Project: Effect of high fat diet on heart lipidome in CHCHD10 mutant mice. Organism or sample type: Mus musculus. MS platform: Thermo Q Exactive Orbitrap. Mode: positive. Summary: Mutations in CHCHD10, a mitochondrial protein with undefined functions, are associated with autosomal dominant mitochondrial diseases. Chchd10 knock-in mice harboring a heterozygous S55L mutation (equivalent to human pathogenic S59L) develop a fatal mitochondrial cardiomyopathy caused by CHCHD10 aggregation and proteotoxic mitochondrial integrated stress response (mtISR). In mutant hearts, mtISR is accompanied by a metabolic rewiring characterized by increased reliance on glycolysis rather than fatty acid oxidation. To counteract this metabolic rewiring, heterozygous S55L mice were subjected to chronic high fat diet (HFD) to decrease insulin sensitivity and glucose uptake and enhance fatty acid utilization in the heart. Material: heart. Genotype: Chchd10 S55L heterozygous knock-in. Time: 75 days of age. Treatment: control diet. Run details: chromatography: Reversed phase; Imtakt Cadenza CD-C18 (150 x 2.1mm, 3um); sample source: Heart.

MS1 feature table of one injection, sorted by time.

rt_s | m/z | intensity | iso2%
7 | 369.351 | 2.8e5 | -
18 | 758.569 | 4.1e5 | -
108 | 630.070 | 3.4e5 | -
110 | 786.163 | 1.1e6 | 10
110 | 608.088 | 6.1e5 | 12
110 | 892.289 | 5.3e5 | -
110 | 588.109 | 3.1e5 | -
111 | 399.144 | 2.2e6 | -
111 | 305.046 | 1.9e6 | -
111 | 348.070 | 1.9e6 | -
111 | 487.116 | 1.1e6 | 87
111 | 276.191 | 1.0e6 | -
111 | 343.233 | 1.0e6 | -
111 | 301.152 | 8.7e5 | -
111 | 338.030 | 4.8e5 | -
111 | 807.434 | 3.7e5 | -
111 | 584.205 | 2.8e5 | -
112 | 258.109 | 5.3e6 | -
112 | 369.249 | 9.3e5 | -
112 | 349.054 | 6.8e5 | -
112 | 323.134 | 3.8e5 | -
112 | 385.128 | 3.0e5 | -
113 | 284.136 | 1.4e6 | -
113 | 369.212 | 8.1e5 | -
113 | 282.119 | 4.6e5 | -
113 | 268.163 | 4.5e5 | -
113 | 409.270 | 3.8e5 | -
114 | 280.091 | 2.4e6 | -
114 | 262.128 | 1.2e6 | -
114 | 332.163 | 4.1e5 | -
114 | 336.223 | 3.6e5 | -
114 | 395.168 | 3.2e5 | -
116 | 265.111 | 2.9e6 | 48
116 | 265.211 | 9.2e5 | -
116 | 449.116 | 8.4e5 | -
116 | 274.873 | 6.8e5 | -
116 | 307.222 | 5.5e5 | -
116 | 443.062 | 5.1e5 | -
116 | 258.899 | 5.0e5 | -
116 | 264.844 | 4.6e5 | -
116 | 345.065 | 4.4e5 | -
116 | 286.104 | 4.4e5 | -
116 | 368.028 | 3.6e5 | -
116 | 365.105 | 2.7e5 | -
117 | 332.253 | 1.7e6 | -
117 | 323.083 | 7.3e5 | -
117 | 454.152 | 6.9e5 | -
117 | 337.908 | 6.9e5 | -
117 | 392.949 | 6.7e5 | -
117 | 316.982 | 6.6e5 | -
117 | 307.109 | 6.0e5 | -
117 | 323.217 | 5.4e5 | -
117 | 365.227 | 5.4e5 | -
117 | 353.882 | 5.1e5 | -
117 | 259.892 | 5.0e5 | -
117 | 327.879 | 4.9e5 | -
117 | 318.001 | 4.8e5 | -
117 | 275.866 | 4.0e5 | -
117 | 306.188 | 3.8e5 | -
117 | 343.853 | 3.8e5 | -
117 | 408.885 | 3.7e5 | -
117 | 376.975 | 3.5e5 | -
117 | 333.975 | 3.5e5 | -
117 | 321.934 | 3.4e5 | -
117 | 251.136 | 3.3e5 | -
117 | 300.120 | 3.2e5 | -
117 | 280.045 | 3.1e5 | -
117 | 339.057 | 2.9e5 | -
117 | 397.058 | 2.9e5 | -
117 | 277.863 | 2.8e5 | -
117 | 276.050 | 2.8e5 | -
117 | 390.259 | 2.8e5 | -
117 | 275.975 | 2.8e5 | -
118 | 348.929 | 5.1e6 | -
118 | 332.955 | 2.9e6 | -
118 | 495.926 | 2.5e6 | -
118 | 285.127 | 2.5e6 | -
118 | 317.028 | 1.9e6 | -
118 | 448.098 | 1.2e6 | -
118 | 350.926 | 1.1e6 | -
118 | 354.984 | 1.0e6 | -
118 | 346.046 | 9.1e5 | -
118 | 369.984 | 8.8e5 | -
118 | 333.002 | 8.5e5 | -
118 | 269.920 | 8.3e5 | -
118 | 416.196 | 8.3e5 | -
118 | 406.888 | 8.0e5 | -
118 | 330.072 | 8.0e5 | -
118 | 313.051 | 7.6e5 | -
118 | 301.055 | 7.5e5 | -
118 | 339.010 | 7.1e5 | -
118 | 422.862 | 7.1e5 | -
118 | 408.923 | 6.8e5 | -
118 | 279.191 | 6.4e5 | -
118 | 432.171 | 6.2e5 | -
118 | 354.010 | 6.1e5 | -
118 | 569.858 | 6.1e5 | -
118 | 285.894 | 5.9e5 | -
118 | 321.201 | 5.9e5 | -
118 | 479.999 | 5.9e5 | -
118 | 497.923 | 5.8e5 | -
118 | 292.024 | 5.3e5 | -
118 | 301.101 | 5.2e5 | -
118 | 432.124 | 5.2e5 | -
118 | 370.968 | 5.1e5 | -
118 | 464.072 | 5.0e5 | -
118 | 296.019 | 4.8e5 | -
118 | 334.952 | 4.8e5 | -
118 | 516.980 | 4.4e5 | -
118 | 642.922 | 4.4e5 | -
118 | 424.859 | 4.3e5 | -
118 | 370.958 | 4.0e5 | -
118 | 475.941 | 4.0e5 | -
118 | 354.994 | 3.7e5 | -
118 | 253.947 | 3.7e5 | -
118 | 438.836 | 3.7e5 | -
118 | 585.832 | 3.6e5 | -
118 | 385.958 | 3.5e5 | -
118 | 501.980 | 3.5e5 | -
118 | 533.938 | 3.4e5 | -
118 | 314.006 | 3.2e5 | -
118 | 427.942 | 3.1e5 | -
118 | 322.065 | 3.1e5 | -
118 | 394.908 | 3.0e5 | -
118 | 386.942 | 3.0e5 | -
118 | 387.009 | 2.8e5 | -
118 | 329.980 | 2.7e5 | -
118 | 605.013 | 2.7e5 | -
119 | 262.164 | 3.7e6 | -
119 | 364.903 | 3.6e6 | -
119 | 329.025 | 2.5e6 | -
119 | 344.999 | 2.4e6 | 19
119 | 435.988 | 2.0e6 | -
119 | 511.900 | 1.8e6 | -
119 | 454.039 | 1.7e6 | -
119 | 322.054 | 1.6e6 | -
119 | 398.032 | 1.6e6 | -
119 | 451.962 | 1.6e6 | -
119 | 414.006 | 1.5e6 | -
119 | 523.047 | 1.3e6 | -
119 | 473.944 | 1.3e6 | -
119 | 282.048 | 1.2e6 | -
119 | 457.970 | 1.1e6 | -
119 | 479.952 | 1.1e6 | -
119 | 442.043 | 9.8e5 | -
119 | 420.014 | 9.3e5 | -
119 | 458.016 | 8.8e5 | -
119 | 366.901 | 8.7e5 | -
119 | 438.066 | 8.0e5 | -
119 | 310.974 | 7.8e5 | -
119 | 513.897 | 7.6e5 | -
119 | 464.025 | 7.4e5 | -
119 | 254.069 | 7.3e5 | -
119 | 658.896 | 7.1e5 | -
119 | 527.874 | 6.8e5 | -
119 | 636.914 | 6.6e5 | -
119 | 491.995 | 6.6e5 | -
119 | 620.940 | 6.1e5 | -
119 | 489.918 | 5.8e5 | -
119 | 674.870 | 5.6e5 | -
119 | 306.080 | 5.3e5 | -
119 | 295.000 | 5.2e5 | -
119 | 258.064 | 5.1e5 | -
119 | 686.017 | 4.7e5 | -
119 | 389.178 | 4.6e5 | -
119 | 576.976 | 4.4e5 | -
119 | 401.113 | 4.4e5 | -
119 | 598.958 | 4.4e5 | -
119 | 326.947 | 4.4e5 | -
119 | 723.972 | 4.3e5 | -
119 | 437.985 | 4.2e5 | -
119 | 476.021 | 4.2e5 | -
119 | 507.969 | 4.1e5 | -
119 | 420.061 | 3.8e5 | -
119 | 652.888 | 3.7e5 | -
119 | 541.018 | 3.5e5 | -
119 | 288.992 | 3.5e5 | -
119 | 626.995 | 3.2e5 | -
119 | 660.893 | 3.2e5 | -
119 | 460.094 | 3.2e5 | -
119 | 848.986 | 3.1e5 | -
119 | 525.284 | 3.0e5 | -
119 | 582.984 | 3.0e5 | -
119 | 448.051 | 3.0e5 | -
119 | 295.047 | 3.0e5 | -
119 | 690.842 | 2.9e5 | -
119 | 397.143 | 2.8e5 | -
119 | 638.911 | 2.8e5 | -
120 | 422.138 | 2.3e6 | -
120 | 308.090 | 1.9e6 | -
120 | 539.021 | 1.9e6 | -
120 | 559.149 | 1.5e6 | -
120 | 251.036 | 1.1e6 | -
120 | 438.112 | 1.1e6 | -
120 | 332.096 | 1.0e6 | -
120 | 284.098 | 9.3e5 | -
120 | 470.014 | 8.2e5 | -
120 | 315.142 | 7.0e5 | -
120 | 561.003 | 6.1e5 | -
120 | 501.065 | 5.9e5 | -
120 | 666.112 | 5.6e5 | -
120 | 266.074 | 5.1e5 | -
120 | 404.087 | 4.7e5 | -
120 | 453.959 | 4.6e5 | -
120 | 682.087 | 4.1e5 | -
120 | 264.142 | 4.1e5 | -
120 | 415.156 | 3.8e5 | -
120 | 673.339 | 3.0e5 | -
120 | 273.018 | 2.9e5 | -
120 | 833.011 | 2.9e5 | -
120 | 412.986 | 2.8e5 | -
120 | 811.029 | 2.8e5 | -
121 | 575.123 | 4.8e6 | 10
121 | 400.157 | 4.2e6 | -
121 | 276.180 | 2.0e6 | -
121 | 537.168 | 1.1e6 | -
121 | 541.261 | 5.3e5 | -
121 | 585.287 | 4.2e5 | -
121 | 310.175 | 2.8e5 | -
122 | 497.235 | 6.4e5 | -
122 | 564.358 | 4.0e5 | -
122 | 608.384 | 3.9e5 | -
124 | 443.081 | 1.9e6 | -
124 | 476.306 | 8.2e5 | -
124 | 432.280 | 8.1e5 | -
124 | 388.253 | 8.1e5 | -
124 | 409.182 | 8.1e5 | -
124 | 268.103 | 7.8e5 | -
124 | 453.208 | 7.7e5 | -
124 | 427.107 | 6.8e5 | -
124 | 520.332 | 6.1e5 | -
124 | 300.084 | 3.6e5 | -
124 | 302.195 | 3.6e5 | -
125 | 365.156 | 8.1e5 | -
125 | 321.130 | 5.4e5 | -
125 | 344.227 | 4.7e5 | -
125 | 300.201 | 3.6e5 | -
126 | 277.104 | 4.1e5 | -
126 | 260.185 | 3.0e5 | -
126 | 311.039 | 2.9e5 | -
127 | 304.211 | 2.3e6 | -
127 | 298.096 | 5.9e5 | -
128 | 361.138 | 3.4e5 | -
129 | 317.092 | 8.6e5 | 11
129 | 301.118 | 3.4e5 | -
131 | 359.103 | 1.8e6 | 9
131 | 343.129 | 2.8e5 | -
132 | 602.373 | 3.3e5 | -
133 | 558.347 | 3.6e5 | -
134 | 310.200 | 6.4e5 | -
134 | 514.321 | 3.1e5 | -
137 | 288.216 | 2.9e5 | -
138 | 615.403 | 3.5e5 | -
140 | 332.242 | 2.0e6 | 2
146 | 399.144 | 6.7e5 | 4
151 | 314.232 | 3.3e5 | -
152 | 358.258 | 9.4e5 | -
155 | 282.146 | 9.0e5 | 8
155 | 266.172 | 2.9e5 | -
161 | 316.248 | 4.7e5 | -
166 | 384.274 | 5.7e5 | 4
167 | 360.274 | 2.7e6 | 3
176 | 266.151 | 5.1e5 | 7
176 | 368.279 | 3.2e5 | -
184 | 453.368 | 4.3e5 | 6
192 | 583.254 | 1.0e6 | 7
193 | 386.289 | 2.8e6 | 4
193 | 342.263 | 3.4e5 | -
194 | 274.273 | 2.9e5 | -
195 | 393.264 | 3.5e5 | -
197 | 327.007 | 1.7e6 | -
197 | 768.535 | 8.5e5 | -
197 | 394.268 | 7.6e5 | -
197 | 491.394 | 3.6e5 | -
197 | 435.332 | 3.6e5 | -
198 | 421.316 | 4.8e6 | -
198 | 449.347 | 3.8e6 | -
198 | 329.004 | 1.7e6 | 34
198 | 398.240 | 4.6e5 | -
198 | 414.214 | 4.5e5 | -
199 | 505.410 | 4.2e5 | -
204 | 412.305 | 1.1e6 | -
207 | 344.279 | 1.2e6 | -
211 | 583.254 | 2.9e6 | 8
213 | 343.295 | 4.6e5 | -
216 | 302.214 | 3.1e5 | 7
218 | 388.305 | 2.5e6 | 3
221 | 288.253 | 1.3e6 | 2
226 | 387.192 | 1.8e6 | 3
226 | 425.148 | 6.2e5 | 7
226 | 432.250 | 5.8e5 | -
234 | 370.295 | 1.2e6 | 2
238 | 430.273 | 3.9e6 | 6
243 | 414.321 | 2.6e6 | 4
248 | 392.254 | 1.0e6 | 3
248 | 493.374 | 7.3e5 | 5
249 | 396.310 | 6.6e5 | 3
255 | 583.254 | 9.7e5 | 8
255 | 385.273 | 3.0e5 | -
258 | 570.282 | 1.8e6 | 7
259 | 478.321 | 1.5e6 | 6
264 | 542.323 | 1.9e6 | 7
265 | 440.336 | 3.5e6 | 4
265 | 681.240 | 2.9e5 | 7
266 | 643.284 | 4.1e6 | 8
266 | 603.291 | 3.5e6 | 6
266 | 638.328 | 1.8e6 | 8
266 | 659.253 | 1.0e6 | 13
266 | 665.266 | 9.0e5 | 8
266 | 464.336 | 5.7e5 | -
267 | 280.263 | 1.8e6 | 2
267 | 298.273 | 1.3e6 | 1
269 | 437.373 | 5.5e5 | 6
270 | 546.281 | 3.4e5 | 7
272 | 597.302 | 1.3e6 | 6
273 | 337.273 | 2.1e6 | 3
273 | 619.284 | 6.7e5 | -
273 | 579.292 | 4.4e5 | 10
276 | 522.282 | 3.9e5 | -
276 | 500.276 | 2.7e5 | -
280 | 396.310 | 4.5e5 | 4
281 | 468.308 | 6.2e5 | 4
282 | 372.310 | 4.4e6 | 3
283 | 518.323 | 1.8e6 | 7
286 | 288.253 | 2.5e6 | 2
286 | 310.235 | 1.0e6 | 1
294 | 371.326 | 3.0e5 | -
297 | 337.273 | 2.4e6 | 3
297 | 509.286 | 8.4e5 | -
297 | 531.269 | 6.3e5 | -
298 | 416.336 | 7.0e6 | 4
298 | 472.341 | 3.0e5 | -
300 | 468.307 | 4.0e6 | 4
300 | 606.293 | 3.2e6 | 12
300 | 623.317 | 2.3e6 | 8
300 | 645.299 | 1.2e6 | -
300 | 516.305 | 6.4e5 | -
300 | 640.344 | 4.3e5 | -
300 | 490.290 | 3.0e5 | -
302 | 363.288 | 3.4e6 | 5
302 | 422.325 | 1.5e6 | 4
302 | 605.307 | 6.9e5 | -
302 | 667.282 | 2.9e5 | -
304 | 536.164 | 2.9e5 | -
307 | 572.297 | 6.0e5 | -
309 | 512.415 | 2.8e5 | -
311 | 509.286 | 1.0e6 | -
311 | 332.330 | 6.3e5 | -
311 | 491.275 | 5.0e5 | -
311 | 531.269 | 3.1e5 | -
312 | 590.320 | 4.1e6 | 8
312 | 568.384 | 3.7e5 | -
312 | 333.333 | 2.8e5 | -
313 | 1087.668 | 3.2e6 | -
313 | 606.293 | 2.0e6 | 15
313 | 1091.604 | 1.5e6 | -
313 | 1111.668 | 1.0e6 | -
313 | 279.231 | 3.1e5 | -
313 | 580.210 | 2.9e5 | -
313 | 586.229 | 2.9e5 | -
315 | 548.273 | 6.7e6 | 7
315 | 385.272 | 2.9e6 | -
315 | 1069.622 | 2.4e6 | 25
315 | 1051.575 | 2.0e6 | 28
315 | 564.248 | 1.9e6 | -
315 | 570.255 | 1.1e6 | -
315 | 532.279 | 8.0e5 | -
315 | 1073.556 | 7.6e5 | -
315 | 1109.650 | 6.6e5 | -
315 | 452.276 | 4.4e5 | -
315 | 651.297 | 3.7e5 | -
315 | 1107.573 | 3.3e5 | -
315 | 1037.653 | 3.3e5 | -
315 | 258.278 | 3.0e5 | -
316 | 516.305 | 1.4e6 | -
316 | 596.333 | 1.3e6 | -
316 | 1113.585 | 2.9e5 | -
320 | 1013.653 | 1.1e6 | -
320 | 605.306 | 8.1e5 | -
320 | 604.290 | 8.1e5 | -
320 | 645.299 | 7.7e5 | -
320 | 561.296 | 7.4e5 | -
320 | 627.297 | 6.6e5 | -
320 | 662.278 | 5.6e5 | -
320 | 622.263 | 4.3e5 | -
322 | 788.612 | 5.8e6 | -
322 | 1063.666 | 5.0e6 | 24
322 | 363.288 | 2.6e6 | -
322 | 623.318 | 1.7e6 | -
322 | 651.407 | 1.5e6 | -
322 | 610.307 | 1.3e6 | -
322 | 503.330 | 1.1e6 | -
322 | 801.985 | 3.4e5 | -
322 | 539.312 | 2.9e5 | -
323 | 1045.622 | 2.5e6 | 21
323 | 502.326 | 2.0e6 | -
323 | 1089.683 | 1.8e6 | -
323 | 1067.603 | 1.5e6 | -
323 | 1077.623 | 1.2e6 | -
323 | 1085.650 | 1.1e6 | -
